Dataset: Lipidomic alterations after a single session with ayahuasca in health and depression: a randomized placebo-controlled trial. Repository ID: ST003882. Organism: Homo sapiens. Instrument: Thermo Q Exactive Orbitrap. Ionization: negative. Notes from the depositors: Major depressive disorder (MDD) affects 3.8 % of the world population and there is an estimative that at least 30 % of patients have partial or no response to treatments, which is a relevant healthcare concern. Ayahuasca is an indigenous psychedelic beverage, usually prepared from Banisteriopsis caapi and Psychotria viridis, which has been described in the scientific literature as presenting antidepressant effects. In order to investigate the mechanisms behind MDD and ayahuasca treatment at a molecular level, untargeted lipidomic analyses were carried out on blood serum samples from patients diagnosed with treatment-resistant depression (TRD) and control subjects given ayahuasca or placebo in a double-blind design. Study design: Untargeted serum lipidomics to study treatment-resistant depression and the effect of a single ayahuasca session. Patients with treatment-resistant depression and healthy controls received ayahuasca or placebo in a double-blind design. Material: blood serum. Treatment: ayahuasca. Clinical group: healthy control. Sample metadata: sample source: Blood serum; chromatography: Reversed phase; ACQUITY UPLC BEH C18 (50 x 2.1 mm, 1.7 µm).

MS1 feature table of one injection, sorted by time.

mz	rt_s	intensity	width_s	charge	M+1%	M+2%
146.9609	196	1.2e5	13	-	-	-
213.1135	196	7.6e4	43	-	-	-
471.8825	196	6.8e4	11	-	-	-
209.9341	196	2.0e5	178	-	-	-
216.9887	196	1.7e5	7	-	-	-
111.0200	196	7.6e4	63	-	-	-
538.9983	197	2.2e5	40	-	-	-
203.9908	197	1.8e5	50	-	-	-
217.0872	197	1.7e5	9	-	-	-
188.0353	197	1.5e5	27	-	-	-
122.0329	197	1.1e5	34	-	-	-
174.9924	198	2.8e5	48	-	-	-
216.9166	198	1.8e5	23	-	-	-
696.9878	198	6.7e4	5	-	-	-
148.9701	199	2.6e5	95	-	-	-
188.8976	199	2.4e5	116	-	-	-
146.9602	199	1.6e5	36	-	-	-
171.0663	199	8.9e4	27	-	-	-
142.9098	199	8.6e4	40	-	-	-
360.9767	200	3.1e5	34	-	-	-
267.2331	200	1.1e5	24	-	-	-
141.0626	200	1.1e5	17	-	-	-
276.9314	200	1.0e5	13	-	-	-
217.0172	201	1.7e5	6	-	-	-
302.9990	201	1.7e5	37	-	-	-
249.1497	201	6.8e4	54	-	-	-
470.2614	201	6.7e4	21	-	-	-
218.9992	202	4.3e5	79	-	-	-
141.0114	202	2.3e5	17	-	-	-
547.8628	202	1.1e5	39	-	-	-
452.2941	202	7.4e4	21	-	-	-
139.0231	202	6.7e4	27	-	-	-
229.1445	202	6.7e4	5	-	-	-
532.9813	202	2.3e5	24	-	-	-
270.8986	202	1.5e5	67	-	-	-
274.9623	202	1.1e5	47	-	-	-
140.9863	202	1.1e5	179	-	-	-
472.9170	202	9.3e4	34	-	-	-
189.9796	202	9.3e4	39	-	-	-
415.2338	202	9.0e4	12	-	-	-
206.9805	202	8.9e4	35	-	-	-
145.0870	202	8.5e4	89	-	-	-
493.3386	202	7.8e4	81	-	-	-
194.9557	203	2.8e5	62	-	-	-
348.8756	203	2.0e5	125	-	-	-
219.9991	203	1.3e5	15	-	-	-
428.9151	203	1.2e5	26	-	-	-
217.0209	203	1.0e5	19	-	-	-
376.9437	203	8.4e4	24	-	-	-
343.1762	203	7.6e4	15	-	-	-
157.9941	203	6.6e4	22	-	-	-
408.8695	204	1.6e5	32	-	-	-
442.8666	204	1.5e5	125	-	-	-
412.9502	204	1.3e5	23	-	-	-
271.9255	204	8.8e4	29	-	-	-
220.0107	204	8.0e4	26	-	-	-
269.0132	205	2.2e5	25	-	-	-
378.9850	205	1.5e5	26	-	-	-
236.9531	205	1.5e5	119	-	-	-
222.9765	205	1.2e5	23	-	-	-
414.8727	205	1.2e5	20	-	-	-
517.0038	205	2.6e5	9	1	27	-
216.9886	205	2.1e5	12	-	-	-
614.9844	205	1.5e5	24	-	-	-
434.9320	205	1.4e5	37	-	-	-
353.9291	205	1.2e5	19	-	-	-
412.9375	205	1.1e5	17	-	-	-
221.9994	205	1.0e5	54	-	-	-
568.9478	205	1.0e5	28	-	-	-
238.9960	205	9.6e4	14	-	-	-
314.8737	205	8.5e4	13	-	-	-
230.9346	205	7.5e4	35	-	-	-
427.0020	205	6.9e4	11	-	-	-
492.9613	205	6.7e4	6	-	-	-
216.9944	206	3.8e5	38	-	-	-
176.9809	206	2.0e5	19	-	-	-
314.9804	206	2.0e5	51	-	-	-
224.9928	206	1.9e5	32	-	-	-
330.9470	206	1.6e5	35	-	-	-
157.0355	206	1.4e5	15	-	-	-
125.9001	206	1.3e5	7	-	-	-
216.9847	206	1.2e5	11	-	-	-
344.0386	206	1.1e5	11	-	-	-
178.9783	206	1.1e5	15	-	-	-
368.9027	206	7.2e4	10	-	-	-
178.9506	206	7.2e4	10	-	-	-
252.9698	206	6.8e4	21	-	-	-
318.9950	207	3.2e5	27	-	-	-
476.9846	207	3.1e5	17	1	32	30
400.9982	207	2.7e5	31	-	-	-
365.0316	207	2.4e5	26	1	21	-
344.9991	207	2.4e5	15	-	-	-
345.0345	207	1.3e5	7	-	-	-
392.8926	207	1.3e5	7	-	-	-
457.9985	207	1.3e5	30	-	-	-
194.9280	207	1.1e5	37	-	-	-
272.9229	207	7.6e4	15	-	-	-
494.9405	207	7.2e4	12	-	-	-
256.9459	207	4.2e5	25	-	-	-
394.9813	207	4.0e5	20	1	29	-
379.0039	207	3.4e5	12	1	40	-
412.8950	207	2.4e5	30	-	-	-
217.0894	207	2.2e5	15	-	-	-
476.2784	207	9.4e4	4	-	-	-
188.0052	207	8.2e4	17	-	-	-
354.9079	207	7.1e4	6	-	-	-
255.9487	208	4.2e5	27	-	-	-
441.0179	208	3.5e5	16	1	29	-
217.0117	208	3.4e5	23	-	-	-
343.0370	208	3.2e5	17	-	-	-
287.9115	208	3.2e5	153	-	-	-
314.9157	208	3.2e5	23	1	29	-
189.0074	208	1.6e5	20	-	-	-
301.0107	208	1.1e5	35	-	-	-
501.0267	208	9.3e4	7	-	-	-
523.0206	208	8.2e4	15	-	-	-
159.0149	208	8.1e4	30	-	-	-
279.0392	208	7.6e4	17	-	-	-
114.9364	208	7.5e4	7	-	-	-
375.9956	209	3.4e5	30	-	-	-
390.9138	209	2.3e5	35	-	-	-
188.0105	209	1.4e5	26	-	-	-
599.0066	209	1.0e5	10	-	-	-
194.9818	209	1.0e5	12	-	-	-
299.1499	209	8.2e4	12	-	-	-
188.9719	209	8.2e4	27	-	-	-
550.8400	209	8.1e4	43	-	-	-
425.0404	209	7.4e4	12	-	-	-
330.8927	210	2.7e5	34	-	-	-
396.9821	210	1.4e5	29	-	-	-
201.0174	210	1.4e5	5	-	-	-
490.8732	210	1.2e5	29	-	-	-
184.0103	210	1.1e5	17	-	-	-
358.9510	210	1.1e5	22	-	-	-
309.0318	210	7.2e4	10	-	-	-
201.1024	210	7.2e4	18	-	-	-
197.0822	210	6.6e4	7	-	-	-
216.9181	210	2.0e5	33	-	-	-
217.0172	210	1.8e5	4	-	-	-
336.8938	210	1.5e5	104	-	-	-
257.9457	210	9.1e4	12	-	-	-
367.8856	210	6.6e4	13	-	-	-
203.9828	211	1.6e5	43	-	-	-
319.9961	211	7.7e4	11	-	-	-
243.1601	211	7.3e4	11	-	-	-
169.0170	211	6.8e4	12	-	-	-
336.9519	212	1.9e5	24	-	-	-
365.8886	212	1.6e5	74	-	-	-
146.9709	212	1.2e5	115	-	-	-
316.9125	213	1.2e5	18	-	-	-
283.1914	213	6.8e4	20	-	-	-
264.9462	214	2.0e5	42	-	-	-
315.9158	214	9.8e4	16	-	-	-
337.9519	214	8.6e4	7	-	-	-
385.9705	215	1.7e5	135	-	-	-
211.9315	215	9.1e4	25	-	-	-
469.8854	215	2.6e5	113	1	36	-
295.9202	215	2.2e5	118	-	-	-
412.8739	215	1.3e5	60	-	-	-
543.2842	215	9.6e4	106	-	-	-
493.3389	215	7.5e4	7	-	-	-
290.1690	215	6.8e4	4	-	-	-
468.8367	216	8.2e4	62	-	-	-
817.5793	216	6.7e4	11	-	-	-
346.8786	217	4.1e5	169	-	-	-
125.9003	218	1.0e5	10	-	-	-
314.8734	218	6.8e4	9	-	-	-
214.9684	218	6.8e4	15	-	-	-
305.2487	218	1.1e5	5	-	-	-
217.1080	218	7.5e4	19	-	-	-
194.9399	218	7.3e4	60	-	-	-
401.2179	218	6.8e4	30	-	-	-
141.0112	219	2.3e5	17	-	-	-
319.9965	219	8.5e4	5	-	-	-
127.8974	220	7.8e4	12	-	-	-
217.0866	221	1.6e5	18	-	-	-
406.9361	221	9.4e4	117	-	-	-
127.9965	221	8.9e4	12	-	-	-
450.8809	221	6.6e4	10	-	-	-
217.0901	221	1.3e5	15	-	-	-
381.0323	221	8.3e4	11	-	-	-
227.0927	221	7.1e4	4	-	-	-
153.0922	222	6.8e4	8	-	-	-
230.9345	223	7.7e4	21	-	-	-
393.9042	224	2.0e5	108	-	-	-
313.1653	224	9.2e4	108	-	-	-
261.1344	224	6.6e4	21	-	-	-
366.8859	225	3.1e5	126	1	22	-
289.9086	225	1.6e5	46	-	-	-
127.0764	225	7.9e4	10	-	-	-
249.1496	225	7.3e4	13	-	-	-
240.9454	225	6.8e4	18	-	-	-
371.1705	225	6.7e4	6	-	-	-
543.2971	226	9.4e4	4	-	-	-
540.3215	226	8.7e4	7	-	-	-
339.2902	226	8.2e4	27	-	-	-
259.1552	226	7.1e4	30	-	-	-
279.0391	226	7.0e4	10	-	-	-
451.8752	227	1.3e5	46	-	-	-
172.9501	228	7.1e4	7	-	-	-
217.0133	229	3.1e5	28	-	-	-
253.1444	229	6.9e4	8	-	-	-
307.9931	229	2.5e5	151	-	-	-
140.9725	229	1.3e5	48	-	-	-
237.9505	229	1.2e5	41	-	-	-
139.0231	229	7.3e4	40	-	-	-
173.1043	230	7.5e4	36	-	-	-
274.8795	230	7.2e4	23	-	-	-
146.9601	231	1.3e5	15	-	-	-
221.8002	231	7.9e4	29	-	-	-
373.8975	232	3.1e5	108	-	-	-
248.0799	232	1.0e5	34	-	-	-
357.1920	232	9.1e4	129	-	-	-
127.8973	232	7.0e4	7	-	-	-
334.8967	232	3.0e5	150	-	-	-
216.9185	233	1.4e5	17	-	-	-
347.8781	234	1.1e5	55	-	-	-
444.8638	234	9.3e4	76	-	-	-
353.9294	234	8.2e4	18	-	-	-
157.0505	234	7.1e4	31	-	-	-
190.8946	235	1.7e5	152	-	-	-
216.9888	235	1.1e5	4	-	-	-
123.0564	235	8.3e4	29	-	-	-
141.0125	235	2.3e5	22	-	-	-
376.8914	235	1.1e5	45	-	-	-
435.8607	235	1.1e5	17	-	-	-
127.9965	235	8.7e4	23	-	-	-
512.8386	236	9.5e4	90	-	-	-
493.3385	236	6.7e4	17	-	-	-
413.2218	237	1.9e5	7	-	-	-
572.8049	237	1.0e5	37	-	-	-
313.1653	237	8.0e4	9	-	-	-
213.1135	237	8.0e4	23	-	-	-
217.0180	238	1.2e5	9	-	-	-
356.9772	238	9.4e4	44	-	-	-
229.0446	238	7.0e4	53	-	-	-
290.9060	239	9.1e4	70	-	-	-
256.9194	240	1.5e5	103	-	-	-
209.0043	240	9.2e4	55	-	-	-
269.9011	240	6.7e4	7	-	-	-
146.9602	241	1.3e5	21	-	-	-
125.8999	241	1.1e5	17	-	-	-
494.8276	241	7.5e4	9	-	-	-
141.0625	243	1.2e5	28	-	-	-
141.0113	243	2.5e5	29	-	-	-
448.8461	243	8.6e4	48	-	-	-
145.0870	243	8.4e4	56	-	-	-
426.8529	244	7.1e4	6	-	-	-
223.7983	245	9.3e4	83	-	-	-
431.2283	245	7.5e4	10	-	-	-
225.1496	245	7.2e4	32	-	-	-
140.9734	246	1.1e5	6	-	-	-
125.9001	246	8.7e4	6	-	-	-
169.0170	246	6.6e4	28	-	-	-
114.9363	246	7.2e4	22	-	-	-
172.9501	246	7.2e4	5	-	-	-
364.9280	247	1.1e5	16	-	-	-
223.1340	247	6.9e4	4	-	-	-
253.1444	247	6.8e4	35	-	-	-
217.0138	248	2.8e5	23	-	-	-
251.1483	248	8.0e4	46	-	-	-
235.9209	248	7.2e4	15	-	-	-
173.0454	249	6.9e4	42	-	-	-
141.0097	250	1.9e5	5	-	-	-
334.9928	250	8.6e4	10	-	-	-
268.9014	251	2.8e5	197	-	-	-
286.9508	251	7.5e4	12	-	-	-
256.9580	252	8.5e4	5	-	-	-
396.8764	252	7.1e4	69	-	-	-
141.0109	252	2.3e5	4	-	-	-
125.9001	252	1.0e5	4	-	-	-
161.0455	252	7.5e4	40	-	-	-
125.0431	253	1.0e5	130	-	-	-
367.8859	253	6.6e4	19	-	-	-
140.9736	254	1.1e5	8	-	-	-
149.0095	254	7.0e4	12	-	-	-
140.9717	254	1.3e5	21	-	-	-
216.9165	254	1.2e5	15	-	-	-
294.9426	254	7.2e4	33	-	-	-
131.0615	255	9.1e4	40	-	-	-
415.2338	255	7.4e4	6	-	-	-
379.0035	255	7.2e4	7	-	-	-
142.0121	256	1.0e5	50	-	-	-
217.0903	256	9.9e4	4	-	-	-
299.1499	256	8.3e4	21	-	-	-
217.1081	256	7.9e4	27	-	-	-
146.9601	257	1.3e5	37	-	-	-
230.9345	257	6.7e4	23	-	-	-
141.0111	257	2.4e5	7	-	-	-
316.9249	257	9.2e4	62	-	-	-
171.0664	257	7.9e4	46	-	-	-
127.0764	257	7.0e4	29	-	-	-
396.1461	257	7.0e4	15	-	-	-
259.1188	257	6.9e4	48	-	-	-
129.0194	258	9.5e4	62	-	-	-
117.0558	258	8.3e4	59	-	-	-
371.2077	258	6.8e4	11	-	-	-
147.0130	259	6.9e4	83	-	-	-
149.0607	260	7.8e4	57	-	-	-
125.9000	260	9.1e4	12	-	-	-
221.8003	260	7.7e4	21	-	-	-
213.1135	260	7.4e4	33	-	-	-
211.0977	260	6.7e4	9	-	-	-
378.9851	260	6.7e4	8	-	-	-
240.9454	260	6.7e4	22	-	-	-
376.9437	261	7.8e4	18	-	-	-
157.9941	261	7.0e4	14	-	-	-
301.1293	261	6.7e4	7	-	-	-
141.0227	262	2.7e5	104	-	-	-
217.0135	262	2.6e5	12	-	-	-
494.8277	262	8.4e4	15	-	-	-
381.0327	262	7.4e4	10	-	-	-
111.0200	262	6.8e4	25	-	-	-
377.2364	263	4.2e5	6	1	28	-
439.2376	263	1.3e5	6	-	-	-
363.2517	263	3.7e5	7	1	28	-
300.2624	263	8.9e4	5	-	-	-
314.8733	264	7.1e4	51	-	-	-
328.9590	265	2.9e5	206	-	-	-
654.8082	265	7.4e4	15	-	-	-
127.9965	266	7.0e4	40	-	-	-
330.9019	266	7.0e4	37	-	-	-
508.8126	266	8.8e4	10	-	-	-
358.9514	267	9.0e4	9	-	-	-
173.0455	268	7.4e4	23	-	-	-
301.1655	268	7.3e4	17	-	-	-
415.2339	268	6.7e4	14	-	-	-
141.0245	269	1.1e5	63	-	-	-
141.0124	270	1.5e5	5	-	-	-
410.1620	270	7.0e4	17	-	-	-
357.9744	270	6.7e4	4	-	-	-
457.9978	271	7.6e4	17	-	-	-
418.9673	271	7.5e4	9	-	-	-
117.0558	271	7.4e4	41	-	-	-
141.0112	272	2.4e5	20	-	-	-
125.9002	272	1.3e5	16	-	-	-
431.2285	272	8.1e4	8	-	-	-
140.9129	273	1.2e5	46	-	-	-
376.8913	273	7.0e4	31	-	-	-
141.0265	273	6.7e4	8	-	-	-
216.9886	274	1.1e5	5	-	-	-
345.1554	274	6.9e4	6	-	-	-
465.2731	274	6.7e4	10	-	-	-
491.2456	274	1.0e5	8	-	-	-
142.9098	274	8.7e4	66	-	-	-
433.2080	274	7.1e4	9	-	-	-
217.0138	275	2.4e5	16	-	-	-
329.1606	275	8.6e4	35	-	-	-
343.1760	275	7.7e4	30	-	-	-
183.0048	275	7.7e4	18	-	-	-
624.2362	275	7.2e4	14	-	-	-
255.1238	275	7.1e4	13	-	-	-
216.9944	276	2.6e5	24	-	-	-
172.1061	276	7.4e4	41	-	-	-
256.9581	277	7.8e4	53	-	-	-
169.0170	277	7.0e4	18	-	-	-
375.2025	277	6.8e4	15	-	-	-
217.0871	278	1.3e5	20	-	-	-
140.9739	278	7.3e4	7	-	-	-
208.0980	278	6.6e4	6	-	-	-
217.0137	279	2.7e5	8	-	-	-
300.9121	279	7.3e4	15	-	-	-
300.2626	279	7.1e4	26	-	-	-
387.2024	280	9.1e4	12	-	-	-
415.2336	280	8.1e4	7	-	-	-
291.0075	281	8.2e4	7	-	-	-
320.9967	281	6.7e4	10	-	-	-
403.1971	281	6.6e4	16	-	-	-
149.0607	282	8.5e4	22	-	-	-
564.3441	282	6.8e4	5	-	-	-
215.1652	282	7.5e4	74	-	-	-
435.8612	283	7.4e4	14	-	-	-
448.8462	283	7.0e4	15	-	-	-
412.8741	283	6.8e4	13	-	-	-
136.9359	283	6.7e4	17	-	-	-
508.8126	284	8.2e4	10	-	-	-
217.0122	285	2.7e5	25	-	-	-
379.2521	285	7.1e4	6	-	-	-
188.9718	285	7.0e4	16	-	-	-
301.0776	285	6.8e4	24	-	-	-
141.0110	285	2.3e5	8	-	-	-
161.0455	285	7.9e4	48	-	-	-
127.0764	285	7.8e4	35	-	-	-
307.2645	286	1.1e5	6	-	-	-
361.0120	286	8.9e4	40	-	-	-
387.2026	286	7.3e4	40	-	-	-
216.9944	287	2.6e5	18	-	-	-
216.9885	287	1.2e5	6	-	-	-
624.2364	287	8.0e4	10	-	-	-
195.0856	287	7.0e4	7	-	-	-
157.9941	287	6.9e4	24	-	-	-
283.1551	288	7.3e4	10	-	-	-
145.0982	288	6.9e4	52	-	-	-
453.2884	288	1.1e5	11	-	-	-
347.1712	288	6.9e4	14	-	-	-
171.0663	289	8.6e4	27	-	-	-
225.1133	289	7.1e4	12	-	-	-
816.5764	290	1.9e5	81	-	-	-
197.1184	290	7.7e4	12	-	-	-
494.3413	290	7.6e4	9	-	-	-
